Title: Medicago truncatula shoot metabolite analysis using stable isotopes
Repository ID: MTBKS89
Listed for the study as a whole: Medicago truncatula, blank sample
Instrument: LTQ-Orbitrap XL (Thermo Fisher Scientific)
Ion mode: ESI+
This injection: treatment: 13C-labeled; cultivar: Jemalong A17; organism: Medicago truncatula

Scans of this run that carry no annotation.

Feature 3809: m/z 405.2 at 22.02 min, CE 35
238.1(7) 239.2(8) 254.1(12) 255.0(15) 256.0(19) 325.1(12) 343.3(11) 360.1(8) 361.2(11) 362.3(7) 370.3(8) 373.3(8) 374.2(41) 384.0(7) 387.3(25) 388.1(100) 389.2(14) 396.9(8)

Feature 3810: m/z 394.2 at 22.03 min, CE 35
251.9(35) 289.4(10) 311.4(8) 342.1(8) 349.1(8) 350.2(17) 351.2(55) 352.3(23) 360.1(14) 363.2(25) 364.2(82) 373.7(9) 376.7(17) 377.7(100) 378.5(59) 379.6(12) 386.5(9) 387.5(10)

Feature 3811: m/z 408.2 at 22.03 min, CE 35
133.1(5) 240.2(10) 256.1(15) 257.0(17) 258.2(9) 327.2(6) 345.3(12) 354.1(6) 363.2(31) 364.3(9) 372.1(16) 375.1(7) 376.2(51) 385.6(8) 390.1(100) 391.3(14) 392.3(6) 399.0(10)

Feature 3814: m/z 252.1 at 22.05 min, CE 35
85.9(3) 87.0(3) 104.0(26) 105.0(35) 193.2(4) 235.0(100)

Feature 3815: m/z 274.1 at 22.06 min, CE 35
230.1(100)

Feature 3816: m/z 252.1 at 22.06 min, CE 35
87.9(6) 104.0(5) 105.0(11) 106.0(52) 131.0(3) 194.1(5) 234.1(3) 236.0(100)

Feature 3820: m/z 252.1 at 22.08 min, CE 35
85.9(3) 87.1(4) 104.0(26) 105.0(40) 193.1(5) 235.1(100)

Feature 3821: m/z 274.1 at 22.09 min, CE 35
230.1(100)

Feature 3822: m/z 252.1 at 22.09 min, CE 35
88.0(5) 104.0(5) 105.0(10) 106.0(51) 131.1(3) 149.0(2) 194.2(5) 236.0(100)

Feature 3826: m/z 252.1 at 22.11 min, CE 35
86.0(3) 87.0(4) 104.0(26) 105.0(34) 193.1(5) 235.0(100)

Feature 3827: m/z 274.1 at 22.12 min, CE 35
230.2(100)

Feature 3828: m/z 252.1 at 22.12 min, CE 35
88.0(6) 104.0(5) 105.0(9) 106.0(49) 131.1(2) 136.1(3) 194.0(6) 236.0(100)

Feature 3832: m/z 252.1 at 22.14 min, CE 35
86.0(2) 87.0(4) 104.0(26) 105.0(34) 135.0(5) 193.2(5) 235.0(100)

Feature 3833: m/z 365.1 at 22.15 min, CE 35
131.0(35) 164.2(34) 194.0(89) 195.1(40) 207.3(31) 208.2(29) 237.0(73) 238.0(100) 254.2(38) 255.2(88) 256.2(29) 273.2(61) 295.0(33) 296.1(78) 313.2(40) 314.1(69) 331.0(36) 332.0(60)

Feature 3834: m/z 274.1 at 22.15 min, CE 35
196.2(3) 230.1(100) 256.3(3)

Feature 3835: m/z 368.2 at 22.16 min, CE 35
132.0(43) 133.1(26) 164.2(26) 165.1(33) 195.0(100) 196.1(26) 208.2(47) 209.2(35) 238.1(44) 239.1(100) 256.2(89) 257.1(23) 274.1(57) 297.1(70) 315.1(70) 320.9(84) 332.3(25) 333.1(50)

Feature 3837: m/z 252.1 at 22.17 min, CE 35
85.9(7) 104.0(62) 105.0(5) 131.0(3) 134.0(13) 135.0(4) 192.2(6) 234.1(100) 235.1(18)

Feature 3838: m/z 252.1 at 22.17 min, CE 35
87.0(2) 104.0(16) 105.0(25) 134.1(5) 135.1(24) 193.2(4) 224.2(3) 235.0(100) 243.6(3) 244.2(4)

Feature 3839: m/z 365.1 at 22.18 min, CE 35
131.0(28) 132.0(32) 164.1(31) 194.1(100) 195.1(39) 207.2(35) 208.2(30) 237.3(55) 238.1(98) 254.2(34) 255.1(87) 256.2(40) 273.1(66) 296.1(77) 314.1(82) 320.0(36) 332.1(59) 349.3(34)

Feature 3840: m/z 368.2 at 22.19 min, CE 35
132.0(47) 165.2(36) 194.1(39) 195.1(100) 208.1(47) 238.1(66) 239.2(96) 256.2(92) 257.1(35) 274.1(74) 296.0(52) 297.1(83) 314.1(37) 315.1(77) 323.2(37) 332.0(42) 333.1(68) 351.4(47)

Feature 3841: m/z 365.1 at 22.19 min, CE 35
131.0(33) 164.1(29) 189.2(32) 193.1(73) 194.1(57) 206.2(28) 207.2(38) 235.9(27) 237.1(100) 254.1(91) 255.1(27) 272.2(55) 295.1(86) 313.1(74) 330.9(78) 347.3(26) 348.3(41) 349.5(39)

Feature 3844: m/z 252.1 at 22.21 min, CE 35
104.2(8) 105.1(8) 117.0(3) 134.0(15) 135.0(56) 207.1(2) 210.2(2) 221.4(4) 224.2(3) 235.1(100) 243.6(5) 244.3(6)

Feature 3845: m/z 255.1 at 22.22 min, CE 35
90.1(2) 107.1(3) 119.0(4) 136.1(11) 137.1(80) 222.9(2) 237.1(100) 245.5(4)

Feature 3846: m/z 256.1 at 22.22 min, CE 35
91.1(3) 120.1(3) 137.2(13) 138.0(84) 209.1(2) 238.1(100)

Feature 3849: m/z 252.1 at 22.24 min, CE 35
88.0(4) 104.1(14) 116.0(5) 134.1(80) 135.1(24) 206.0(4) 234.1(100) 235.2(36) 244.1(2)

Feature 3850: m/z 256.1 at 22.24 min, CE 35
91.0(4) 120.0(4) 137.1(9) 138.1(84) 209.2(3) 238.1(100)

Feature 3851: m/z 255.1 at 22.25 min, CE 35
119.0(4) 136.2(10) 137.0(80) 208.1(2) 237.0(100)

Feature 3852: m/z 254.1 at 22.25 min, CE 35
118.0(3) 135.1(7) 136.1(80) 222.5(3) 236.1(100) 244.9(6)

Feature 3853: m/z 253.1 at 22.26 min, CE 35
89.0(2) 105.0(3) 117.0(4) 134.2(18) 135.0(67) 207.1(3) 235.1(100) 243.6(3) 244.3(3)

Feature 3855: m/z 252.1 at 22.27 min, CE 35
88.0(4) 104.1(11) 116.0(4) 117.0(3) 134.0(88) 135.0(28) 206.2(4) 207.1(2) 234.1(100) 235.2(37)

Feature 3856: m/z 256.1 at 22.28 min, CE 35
91.0(4) 120.1(4) 137.2(13) 138.1(85) 209.1(3) 238.1(100)

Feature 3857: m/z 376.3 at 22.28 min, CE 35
138.0(14) 163.2(100) 164.2(5) 192.0(4) 193.1(3) 221.2(7) 271.1(12) 313.2(2) 330.0(3) 331.1(5) 340.4(3) 341.2(5) 357.4(3) 358.3(14) 359.2(5) 359.9(6)

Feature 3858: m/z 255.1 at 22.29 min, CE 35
90.0(2) 119.1(3) 136.2(9) 137.1(82) 208.0(2) 237.1(100) 245.8(2)

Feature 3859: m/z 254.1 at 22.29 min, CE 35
118.0(4) 135.2(9) 136.0(84) 207.1(2) 208.1(2) 236.1(100) 244.9(4)

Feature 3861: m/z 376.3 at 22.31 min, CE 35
163.1(100) 164.2(10) 173.2(6) 174.1(8) 175.1(6) 191.0(16) 192.0(28) 192.9(16) 194.0(5) 221.3(7) 271.1(13) 330.2(10) 331.1(11) 340.0(11) 341.1(23) 357.1(8) 358.1(16) 359.1(17)

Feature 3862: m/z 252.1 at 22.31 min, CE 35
87.9(3) 104.1(10) 116.1(4) 134.1(78) 206.0(2) 210.2(4) 224.3(4) 234.1(100)

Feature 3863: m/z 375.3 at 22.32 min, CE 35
163.1(100) 164.2(4) 191.1(5) 192.0(6) 193.0(4) 312.1(4) 313.2(6) 329.2(4) 330.1(9) 331.2(4) 339.4(5) 340.2(6) 343.2(3) 356.2(3) 357.2(23) 358.4(19) 359.3(3) 365.9(4)

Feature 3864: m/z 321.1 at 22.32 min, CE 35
182.1(100) 301.8(2) 302.9(43) 304.2(3)

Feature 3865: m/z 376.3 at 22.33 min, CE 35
128.1(15) 129.1(19) 130.2(12) 131.1(13) 164.2(14) 175.1(45) 176.2(30) 192.1(13) 193.0(100) 194.0(72) 195.1(15) 315.3(16) 332.2(15) 333.1(52) 342.4(33) 343.1(63) 359.4(20) 360.4(72)

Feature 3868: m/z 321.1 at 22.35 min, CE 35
165.2(3) 171.2(3) 174.2(3) 175.3(3) 182.1(87) 183.1(100) 251.4(2) 277.3(6) 278.3(2) 286.2(2) 293.4(3) 300.3(3) 302.7(8) 303.4(19) 304.1(91) 305.2(13) 306.1(4) 307.4(3)

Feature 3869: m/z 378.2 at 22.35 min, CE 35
128.2(15) 129.3(16) 175.1(35) 176.1(33) 193.0(100) 193.9(84) 195.1(23) 221.2(18) 273.2(20) 315.1(21) 332.0(30) 333.2(91) 334.2(20) 342.4(30) 343.3(80) 359.4(29) 360.3(76) 361.1(44)

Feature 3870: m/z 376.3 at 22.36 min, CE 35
163.1(31) 174.1(3) 190.9(3) 192.0(7) 193.0(5) 209.2(3) 221.2(53) 227.1(3) 253.2(6) 271.1(100) 308.0(3) 313.3(3) 330.3(4) 331.2(11) 341.0(9) 357.6(4) 358.2(16) 359.5(14)

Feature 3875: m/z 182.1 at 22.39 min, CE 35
141.0(3) 164.1(100)

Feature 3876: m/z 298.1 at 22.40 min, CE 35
94.0(5) 107.0(3) 146.1(4) 174.1(25) 175.2(2) 192.2(3) 205.1(14) 235.1(11) 280.0(100)

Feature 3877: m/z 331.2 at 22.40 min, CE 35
187.1(34) 188.1(84) 189.1(94) 190.1(63) 191.1(11) 283.5(5) 284.2(33) 287.2(4) 291.2(80) 297.3(7) 301.2(11) 302.1(10) 312.4(6) 313.6(6) 314.3(21) 315.1(100) 316.1(20) 324.0(7)

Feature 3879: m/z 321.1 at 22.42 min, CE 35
182.1(100) 275.2(2) 301.2(2) 302.1(5) 302.9(34)

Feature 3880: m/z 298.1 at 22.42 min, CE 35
94.0(6) 107.0(4) 146.1(4) 160.2(2) 174.1(26) 175.2(2) 192.1(2) 205.1(14) 235.1(11) 280.1(100)

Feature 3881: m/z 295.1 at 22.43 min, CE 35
94.0(5) 104.1(3) 146.1(6) 158.0(3) 174.1(30) 192.2(3) 202.1(14) 233.1(12) 249.2(2) 277.1(100) 286.5(3)

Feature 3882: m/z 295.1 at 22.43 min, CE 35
94.0(5) 106.0(4) 146.1(4) 174.1(24) 175.1(3) 192.1(3) 204.0(14) 234.1(8) 235.1(4) 279.0(100) 287.8(3)

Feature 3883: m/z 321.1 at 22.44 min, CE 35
171.3(4) 182.1(98) 183.1(100) 259.2(5) 265.4(4) 271.2(4) 275.9(6) 277.1(12) 278.3(6) 286.0(5) 303.3(39) 304.1(97) 305.0(11) 306.1(5) 307.3(7) 312.6(4) 313.5(8) 321.4(4)

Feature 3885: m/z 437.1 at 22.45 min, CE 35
255.2(5) 256.3(34) 257.3(82) 258.2(100) 259.1(64) 260.2(16) 261.2(6) 262.3(3) 263.2(3) 264.2(4) 291.2(2) 360.2(3) 361.2(3) 392.1(2) 393.3(3) 403.1(7) 420.4(3) 421.2(3)

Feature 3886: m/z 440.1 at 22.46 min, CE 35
257.2(32) 258.2(100) 259.2(69) 260.2(20) 261.2(4) 263.2(2) 264.2(5) 362.1(3) 384.2(2)

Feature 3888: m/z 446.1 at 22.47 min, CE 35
266.2(98) 267.2(100) 268.2(38) 269.3(7) 430.2(3)

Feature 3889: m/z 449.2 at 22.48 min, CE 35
267.2(100) 268.2(72) 269.2(19) 270.2(2) 431.4(3)

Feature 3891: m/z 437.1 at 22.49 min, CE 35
255.1(4) 256.2(32) 257.2(87) 258.2(100) 259.1(63) 260.2(16) 261.2(5) 263.3(3) 264.2(4) 291.3(3) 360.3(3) 361.2(3) 365.0(5) 392.3(3) 393.1(4) 394.2(3) 403.2(14) 420.4(5)

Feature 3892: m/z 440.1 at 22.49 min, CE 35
244.3(2) 245.3(3) 257.1(21) 258.2(100) 259.2(74) 260.2(22) 261.2(5) 264.1(6) 362.2(4) 383.2(3) 384.2(5) 395.3(3) 421.3(3) 422.3(4)

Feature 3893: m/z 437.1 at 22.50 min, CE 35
255.2(9) 256.2(79) 257.2(100) 258.2(46) 259.1(15) 260.3(4) 261.3(6) 262.2(4) 360.2(8) 361.3(7) 363.8(3) 382.3(3) 392.1(10) 393.2(6) 402.1(6) 403.2(4) 419.1(4) 420.3(5)

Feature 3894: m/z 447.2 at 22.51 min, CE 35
267.2(100) 268.2(71) 269.2(19) 404.3(3) 431.3(8) 440.0(2)

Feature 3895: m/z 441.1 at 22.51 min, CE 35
244.3(3) 245.2(6) 246.3(8) 258.3(9) 259.2(100) 260.1(54) 261.1(19) 265.2(11) 289.3(3) 363.2(3) 367.3(3) 384.2(6) 385.3(16) 395.3(4) 396.2(7) 422.3(4) 423.3(9) 432.3(2)

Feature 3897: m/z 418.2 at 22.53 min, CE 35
125.1(14) 221.2(10) 239.0(38) 289.0(8) 307.0(7) 326.5(6) 327.1(6) 355.2(14) 371.2(23) 372.2(15) 373.3(18) 374.3(16) 375.3(7) 382.0(21) 383.1(29) 398.4(18) 399.3(30) 400.6(100)

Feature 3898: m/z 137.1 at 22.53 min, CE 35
81.0(5) 90.0(100) 91.0(3) 95.0(9) 109.1(4) 119.1(5) 120.1(7) 127.6(3) 136.7(2)

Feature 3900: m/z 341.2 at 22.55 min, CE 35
127.1(14) 128.2(42) 129.1(28) 130.2(15) 131.0(9) 157.2(12) 174.2(17) 175.1(32) 176.1(12) 279.2(13) 297.2(30) 306.1(10) 310.3(9) 323.7(18) 324.3(100) 325.4(9) 326.3(12) 333.1(20)

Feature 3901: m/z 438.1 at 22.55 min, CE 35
245.3(4) 257.4(10) 258.2(100) 259.2(60) 260.2(23) 261.1(4) 264.3(6) 291.3(7) 319.3(4) 320.2(10) 362.1(5) 383.4(6) 384.2(14) 394.2(7) 395.2(22) 404.2(4) 421.5(10) 422.3(18)

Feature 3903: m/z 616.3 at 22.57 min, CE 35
259.1(9) 272.9(6) 295.0(22) 302.9(7) 308.9(15) 320.8(58) 338.9(100) 340.0(7) 434.9(8) 452.9(18) 470.0(6) 470.8(49) 471.9(6) 580.5(5) 596.4(8) 597.5(13) 598.3(9) 599.3(5)

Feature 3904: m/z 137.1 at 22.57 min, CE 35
81.0(5) 90.0(100) 91.1(3) 95.0(7) 109.1(4) 118.9(4) 120.1(8) 127.7(3)

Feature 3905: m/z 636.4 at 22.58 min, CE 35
304.2(24) 305.1(24) 319.0(19) 329.9(26) 331.1(57) 332.0(46) 348.3(28) 349.0(59) 350.0(100) 351.0(32) 457.4(30) 458.3(44) 459.5(25) 485.1(32) 485.9(38) 486.9(21) 576.4(19) 620.3(58)

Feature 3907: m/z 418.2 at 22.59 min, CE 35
238.9(6) 289.0(11) 292.3(11) 307.0(11) 327.6(19) 328.5(9) 337.4(21) 355.3(50) 372.2(17) 373.3(41) 374.3(17) 383.2(30) 385.1(7) 386.3(8) 400.4(100) 401.6(12) 402.5(6) 409.1(9)

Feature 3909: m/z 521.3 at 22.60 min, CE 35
200.3(17) 201.2(26) 202.1(24) 217.3(15) 218.2(46) 219.1(100) 220.1(72) 221.1(34) 384.5(15) 385.3(72) 386.1(98) 387.1(77) 388.1(17) 477.2(11) 478.3(14) 503.3(11) 504.2(22) 505.3(28)

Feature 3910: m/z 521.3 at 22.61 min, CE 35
201.1(32) 217.1(24) 218.1(73) 219.1(74) 220.0(63) 384.2(25) 385.1(93) 386.1(76) 387.1(55) 459.3(21) 476.2(23) 477.3(57) 489.3(33) 490.3(48) 503.3(61) 504.3(100) 505.5(22) 512.8(27)

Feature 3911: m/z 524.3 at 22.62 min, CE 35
201.2(24) 202.2(37) 203.3(22) 219.0(42) 220.2(100) 221.1(57) 335.3(19) 339.3(19) 386.3(38) 387.1(85) 388.1(45) 478.5(20) 479.3(45) 480.3(25) 491.0(21) 492.2(47) 505.5(24) 506.3(66)

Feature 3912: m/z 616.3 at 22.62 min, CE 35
259.1(13) 273.2(7) 294.9(27) 302.8(10) 308.9(21) 320.8(79) 338.4(18) 339.1(100) 434.7(11) 452.3(6) 453.0(15) 470.6(57) 569.9(7) 583.4(9) 597.5(8) 598.3(20) 599.5(5) 607.2(6)

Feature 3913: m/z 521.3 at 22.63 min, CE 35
200.2(36) 217.1(26) 218.2(71) 219.0(77) 220.1(22) 374.3(27) 383.9(26) 384.8(60) 386.2(32) 387.1(29) 458.4(45) 475.7(29) 476.5(24) 477.4(31) 488.5(27) 489.3(60) 502.4(33) 503.3(100)

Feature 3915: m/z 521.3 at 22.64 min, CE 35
200.2(14) 201.2(24) 202.2(26) 203.3(9) 217.2(12) 218.1(43) 219.1(88) 220.1(76) 221.1(28) 356.1(9) 384.4(11) 385.1(52) 386.0(100) 387.0(82) 388.0(20) 503.6(8) 504.4(11) 505.4(11)

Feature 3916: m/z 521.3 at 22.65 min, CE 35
200.3(18) 201.1(25) 202.1(13) 218.0(48) 219.1(72) 220.2(41) 221.3(15) 354.3(18) 384.4(22) 385.2(48) 386.1(54) 387.1(17) 459.4(13) 477.3(40) 489.3(28) 490.3(32) 503.7(28) 504.4(100)
